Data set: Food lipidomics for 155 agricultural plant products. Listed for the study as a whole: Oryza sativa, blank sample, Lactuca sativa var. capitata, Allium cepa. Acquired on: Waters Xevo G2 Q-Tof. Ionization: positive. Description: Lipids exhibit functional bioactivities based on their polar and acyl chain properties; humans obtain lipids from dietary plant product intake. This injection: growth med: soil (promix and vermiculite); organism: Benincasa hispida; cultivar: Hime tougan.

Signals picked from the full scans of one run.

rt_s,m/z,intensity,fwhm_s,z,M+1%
546,969.861,3.7e2,5,-,-
546,715.522,3.6e2,8,-,-
547,1022.891,1.4e3,4,1,87
547,712.498,7.8e2,5,-,-
547,758.571,5.9e2,3,-,-
547,998.964,3.9e2,13,-,-
547,895.548,3.2e2,1,-,-
547,423.398,3.1e2,4,-,-
547,808.844,1.8e3,2,1,47
547,147.931,1.4e3,9,-,-
547,810.825,8.1e2,2,-,-
547,945.855,5.6e2,3,-,-
547,427.371,4.8e2,5,-,-
547,836.834,4.6e2,1,-,-
547,125.103,4.3e2,4,-,-
547,796.786,3.9e2,3,-,-
547,714.525,3.8e2,3,-,-
547,688.494,1.0e3,3,-,-
547,1064.932,6.4e2,3,-,-
547,714.679,4.7e2,1,-,-
547,151.126,3.2e2,4,-,-
548,871.575,1.7e3,6,1,75
548,894.564,3.7e2,2,-,-
548,929.844,1.3e3,4,-,-
548,190.956,9.3e2,7,-,-
548,904.803,7.9e2,1,-,-
548,894.524,5.7e2,6,-,-
548,748.692,5.6e2,5,-,-
548,808.836,1.7e3,7,-,-
548,714.489,6.8e2,2,-,-
548,171.151,5.7e2,3,-,-
548,756.547,4.3e2,7,-,-
548,892.533,4.3e2,8,-,-
548,932.854,3.7e2,3,-,-
548,715.684,3.1e2,2,-,-
548,643.634,5.3e2,4,-,-
548,716.513,5.1e2,4,-,-
548,644.632,4.3e2,2,-,-
548,156.140,4.3e2,2,-,-
548,747.688,3.8e2,3,-,-
548,118.085,3.4e2,12,-,-
549,410.387,7.7e2,5,-,-
549,771.763,5.0e2,3,-,-
549,999.966,4.7e2,2,-,-
549,450.354,4.4e2,4,-,-
549,864.817,4.2e2,1,-,-
549,695.457,4.1e2,7,-,-
549,710.476,6.4e2,3,-,-
549,970.893,6.2e2,2,1,80
549,1352.355,5.0e2,2,-,-
549,781.555,4.7e2,2,-,-
549,872.565,1.0e3,4,-,-
549,125.108,6.3e2,4,-,-
549,836.849,4.0e2,3,-,-
549,838.773,3.7e2,2,-,-
549,756.560,4.4e2,2,-,-
549,167.035,4.0e2,4,-,-
549,956.860,3.8e2,2,-,-
550,147.933,7.4e2,3,-,-
550,129.101,7.0e2,4,-,-
550,794.831,5.6e2,1,-,-
550,207.159,4.3e2,2,-,-
550,853.798,3.6e2,3,-,-
550,891.826,5.4e2,4,-,-
550,736.744,4.7e2,2,-,-
550,778.781,3.9e2,2,-,-
550,111.091,1.2e3,14,-,-
550,970.879,1.0e3,3,-,-
550,147.926,9.5e2,2,-,-
550,661.660,9.0e2,3,-,-
550,691.506,4.8e2,3,-,-
550,671.470,3.8e2,1,-,-
550,782.568,3.2e2,1,-,-
551,409.380,1.8e3,3,-,-
551,391.282,1.7e3,22,1,32
551,1352.378,8.4e2,3,1,89
551,969.863,7.0e2,3,-,-
551,971.852,5.1e2,2,-,-
551,780.551,5.0e2,4,-,-
551,155.118,4.8e2,5,-,-
551,796.758,4.4e2,1,-,-
551,830.798,8.4e2,2,-,-
551,714.668,3.5e2,4,-,-
551,872.581,1.0e3,5,-,-
551,714.507,1.0e3,3,1,31
551,688.493,9.3e2,2,1,32
551,854.797,4.7e2,2,-,-
551,955.851,4.7e2,2,-,-
551,1353.411,3.9e2,6,-,-
551,931.847,3.8e2,3,-,-
551,912.823,3.5e2,4,-,-
551,128.109,1.0e3,1,-,-
551,139.122,8.5e2,2,-,-
551,707.660,6.7e2,3,-,-
551,712.693,4.1e2,2,-,-
551,710.468,3.9e2,2,-,-
551,916.816,3.7e2,1,-,-
551,207.147,3.2e2,2,-,-
552,869.803,9.4e2,4,-,-
552,871.810,7.1e2,1,-,-
552,971.889,6.0e2,2,-,-
552,1351.357,5.5e2,1,-,-
552,713.495,5.4e2,2,-,-
552,747.629,4.6e2,2,-,-
552,890.817,9.4e2,6,-,-
552,1352.394,6.7e2,4,-,-
552,857.821,6.2e2,2,-,-
552,919.872,3.2e2,4,-,-
552,391.286,1.7e3,11,1,33
552,978.868,1.5e3,4,-,-
552,1022.888,3.9e2,1,-,-
552,1355.383,3.6e2,3,-,-
552,908.519,3.4e2,3,-,-
553,147.931,1.0e3,18,-,-
553,114.091,1.0e3,4,-,-
553,712.487,6.7e2,11,-,-
553,956.839,5.5e2,3,-,-
553,738.719,4.4e2,5,-,-
553,692.633,1.7e3,7,-,-
553,142.124,6.9e2,3,-,-
553,870.833,6.1e2,3,-,-
553,856.798,5.8e2,7,-,-
553,125.107,5.7e2,17,-,-
553,1049.911,4.9e2,8,-,-
553,756.545,4.6e2,1,-,-
553,786.587,4.4e2,2,-,-
553,279.158,4.0e2,2,-,-
553,848.746,9.7e2,6,-,-
553,893.545,9.5e2,7,1,70
553,979.879,9.3e2,4,1,48
553,830.714,5.1e2,2,-,-
553,151.123,5.1e2,9,-,-
553,853.806,5.0e2,6,-,-
553,675.599,4.7e2,6,-,-
553,142.120,3.7e2,3,-,-
554,537.439,9.3e2,8,-,-
554,869.824,4.3e2,3,-,-
554,395.375,4.0e2,5,-,-
554,896.817,3.5e2,4,-,-
554,854.796,1.3e3,5,1,68
554,395.363,7.7e2,6,-,-
554,852.799,5.6e2,5,-,-
554,873.578,4.9e2,5,-,-
554,714.488,4.5e2,4,-,-
554,1048.912,4.4e2,9,-,-
554,450.360,4.3e2,6,-,-
554,691.504,4.0e2,10,-,-
555,693.638,9.4e2,3,-,-
555,1062.886,5.3e2,4,-,-
555,891.825,3.7e2,2,-,-
555,128.102,3.6e2,8,-,-
555,849.747,7.1e2,6,-,-
555,1122.940,3.2e2,3,-,-
556,167.036,5.5e2,3,-,-
556,1122.926,4.2e2,8,-,-
556,715.506,3.7e2,2,-,-
557,748.603,1.3e3,7,-,-
557,1063.874,5.5e2,3,-,-
557,893.519,4.7e2,3,-,-
557,976.822,3.3e2,7,-,-
557,1083.717,1.2e3,8,1,57
557,853.788,5.0e2,4,-,-
557,156.138,3.2e2,6,-,-
557,766.765,3.2e2,6,-,-
558,1108.922,7.9e2,8,-,-
558,998.792,7.3e2,6,1,47
558,301.216,5.2e2,6,-,-
558,409.375,4.6e2,6,-,-
558,784.580,4.5e2,4,-,-
558,1123.944,3.7e2,6,-,-
558,1022.898,7.2e2,3,-,-
558,155.119,4.2e2,5,-,-
558,695.456,4.0e2,7,-,-
558,808.793,3.5e2,5,-,-
558,760.575,3.2e2,5,-,-
559,536.442,1.2e3,4,-,-
559,1081.724,8.6e2,8,1,82
559,1021.852,7.0e2,5,-,-
559,1109.939,5.8e2,4,-,-
559,1063.892,5.2e2,5,-,-
559,199.174,3.9e2,2,-,-
559,996.885,7.2e2,2,-,-
559,888.762,6.0e2,5,-,-
559,1071.900,4.8e2,2,-,-
559,749.729,4.0e2,6,-,-
559,918.799,3.4e2,6,-,-
560,890.789,7.5e2,6,1,69
560,876.791,3.7e2,5,-,-
561,954.851,1.7e3,4,1,50
561,714.517,1.1e3,2,-,-
561,537.431,7.5e2,3,-,-
561,678.632,6.6e2,2,-,-
561,1083.734,5.8e2,6,-,-
561,139.125,4.6e2,7,-,-
561,782.559,3.5e2,9,-,-
561,142.119,3.5e2,3,-,-
561,871.588,1.4e3,5,-,-
561,792.802,5.5e2,4,-,-
561,409.380,5.2e2,6,-,-
561,891.808,4.7e2,8,-,-
